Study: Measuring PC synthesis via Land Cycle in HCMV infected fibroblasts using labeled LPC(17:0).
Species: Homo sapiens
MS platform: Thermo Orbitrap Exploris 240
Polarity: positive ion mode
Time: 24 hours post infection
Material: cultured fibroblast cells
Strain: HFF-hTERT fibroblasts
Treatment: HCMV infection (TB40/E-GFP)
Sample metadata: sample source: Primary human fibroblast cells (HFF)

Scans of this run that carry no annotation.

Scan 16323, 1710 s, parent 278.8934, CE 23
#ProductMz	relative abundance
202.0779	100
203.0816	29
53.9255	28
50.9673	23
84.9332	22
57.0253	21
207.1349	21
180.7925	19
150.1912	19

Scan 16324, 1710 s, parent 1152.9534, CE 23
#ProductMz	relative abundance
202.0774	100
202.0670	18
692.3482	18
152.0102	17
197.0572	16
246.2382	15

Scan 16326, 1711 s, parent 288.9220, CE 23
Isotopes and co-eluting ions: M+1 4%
#ProductMz	relative abundance
202.0775	100
220.9346	81
90.9767	41
203.0802	25
110.1506	24
204.8167	21
189.2007	20
76.9817	20

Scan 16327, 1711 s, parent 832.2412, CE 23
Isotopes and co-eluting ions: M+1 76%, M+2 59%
#ProductMz	relative abundance
355.0702	100
299.0614	43
202.0779	28
429.0894	23
221.0854	21
281.0509	18
239.0952	16
88.9782	11
415.0385	10
122.1627	10
378.2480	9
688.9849	9
359.0291	9
665.0052	9
96.1306	9
573.5300	8
235.9303	8
726.6713	8

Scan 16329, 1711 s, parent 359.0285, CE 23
#ProductMz	relative abundance
202.0774	100
294.8863	29
274.3452	20

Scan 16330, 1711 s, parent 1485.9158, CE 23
#ProductMz	relative abundance
202.0780	100
508.8116	23
596.2936	22
629.9550	21
483.8099	19

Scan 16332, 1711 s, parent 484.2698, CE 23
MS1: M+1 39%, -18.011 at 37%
#ProductMz	relative abundance
202.0773	100
484.2730	28
160.0844	21
174.0172	21
113.1171	19
286.2508	18
87.9683	18
57.0558	17

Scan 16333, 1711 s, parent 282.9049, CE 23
#ProductMz	relative abundance
202.0778	100
204.1109	23
252.8707	21
66.9396	20

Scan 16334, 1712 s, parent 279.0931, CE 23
#ProductMz	relative abundance
279.0927	100
202.0781	90
149.0236	20
73.9483	20
74.9670	19
69.9385	18

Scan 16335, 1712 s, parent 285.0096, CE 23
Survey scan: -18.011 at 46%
#ProductMz	relative abundance
202.0780	100
168.1752	22
155.9148	21
68.9171	18
85.9736	18

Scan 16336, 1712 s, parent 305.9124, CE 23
#ProductMz	relative abundance
202.0771	100
155.1102	25
164.0475	23
88.0610	22
71.9015	21
264.3059	20
297.7017	19

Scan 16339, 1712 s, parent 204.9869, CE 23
#ProductMz	relative abundance
204.9868	100
202.0778	55
88.9782	19
133.1177	12
114.0597	11
103.9872	11

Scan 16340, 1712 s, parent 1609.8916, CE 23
#ProductMz	relative abundance
202.0778	100
856.2729	32
228.4971	30
215.6305	30
820.9062	28
462.6082	27
160.7178	27
203.0811	27
575.4658	26
196.8520	26
257.3005	24
163.2430	23

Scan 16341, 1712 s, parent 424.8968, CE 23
#ProductMz	relative abundance
202.0776	100
180.8971	25
145.0631	24
160.1092	21
251.9787	20
120.8485	20
366.3056	19
182.2243	19
214.9318	19
345.3738	18

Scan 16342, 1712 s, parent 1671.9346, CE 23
#ProductMz	relative abundance
202.0779	100
757.9853	27
594.0864	26
480.8232	24
395.2762	24
173.8408	22
852.4974	22
153.3545	20
336.4273	19

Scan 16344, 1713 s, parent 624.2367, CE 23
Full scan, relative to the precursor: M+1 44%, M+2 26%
#ProductMz	relative abundance
202.0774	100
539.6329	26
556.9033	24
164.9195	24
295.1033	23
86.0516	21
193.9785	19

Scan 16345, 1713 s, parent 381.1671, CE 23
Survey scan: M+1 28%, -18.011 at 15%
#ProductMz	relative abundance
381.1669	100
202.0778	29
232.2286	7
220.1574	7
211.0993	7
342.1362	7
89.0175	7
58.0266	7
197.2247	7
377.8384	7

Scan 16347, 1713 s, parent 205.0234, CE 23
#ProductMz	relative abundance
205.0230	100
202.0780	43
88.9780	15
203.0815	11
68.0730	10
60.0664	10
62.9790	9
59.9478	9

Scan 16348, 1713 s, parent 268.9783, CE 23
#ProductMz	relative abundance
202.0779	100
136.9539	28
152.8716	26
114.0462	25
177.1707	23
122.1426	22

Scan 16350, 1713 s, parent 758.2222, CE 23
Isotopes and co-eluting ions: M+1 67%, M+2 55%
#ProductMz	relative abundance
299.0616	100
429.0882	57
503.1068	45
355.0698	43
415.0368	41
281.0503	36
359.0284	32
239.0950	23
202.0782	21
295.1039	12
167.0557	12
221.0846	11
225.0429	10
341.0186	9
149.0449	8
758.2245	6
624.7756	6
369.1217	6
120.0746	5
475.0050	5
714.0360	5
542.4681	5
156.0268	4

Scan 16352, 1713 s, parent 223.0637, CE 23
#ProductMz	relative abundance
223.0634	100
202.0778	54
69.0393	13
130.9437	13

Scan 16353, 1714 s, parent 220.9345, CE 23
#ProductMz	relative abundance
90.9767	100
202.0776	93
57.0652	25
199.7693	25
100.1165	25
50.9059	23

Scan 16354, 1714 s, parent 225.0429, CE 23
#ProductMz	relative abundance
202.0778	100
225.0428	73
56.0547	27
86.0311	24
154.1133	24

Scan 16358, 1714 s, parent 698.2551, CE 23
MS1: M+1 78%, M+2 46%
#ProductMz	relative abundance
202.0776	100
295.1023	50
221.0841	39
369.1197	30
541.5871	26
276.9815	24
235.8607	24
159.0087	21
183.1237	21
493.9275	21
183.9115	21

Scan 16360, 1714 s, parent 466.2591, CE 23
#ProductMz	relative abundance
202.0779	100
451.6804	29
86.0797	29
99.8542	27
173.8232	26
448.7450	25
183.8353	24

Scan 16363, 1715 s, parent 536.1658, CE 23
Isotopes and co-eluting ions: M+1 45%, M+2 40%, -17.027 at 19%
#ProductMz	relative abundance
202.0773	100
299.0616	77
281.0515	36
415.0361	25
255.0620	23
63.8882	21
233.1059	20
438.3111	20
489.2147	20
67.9233	20
362.8130	20

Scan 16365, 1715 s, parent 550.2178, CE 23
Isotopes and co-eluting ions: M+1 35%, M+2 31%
#ProductMz	relative abundance
202.0778	100
278.9001	24
340.1650	24
89.9421	23

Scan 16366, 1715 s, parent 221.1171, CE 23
#ProductMz	relative abundance
221.1171	100
202.0776	41
90.9767	30

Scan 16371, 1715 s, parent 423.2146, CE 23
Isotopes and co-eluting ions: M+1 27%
#ProductMz	relative abundance
423.2146	100
202.0778	63
179.0857	15
76.9869	14

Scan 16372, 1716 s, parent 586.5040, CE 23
#ProductMz	relative abundance
202.0780	100
346.7571	20
206.0898	19
393.1101	18
64.9105	18
532.6755	17
448.3456	17
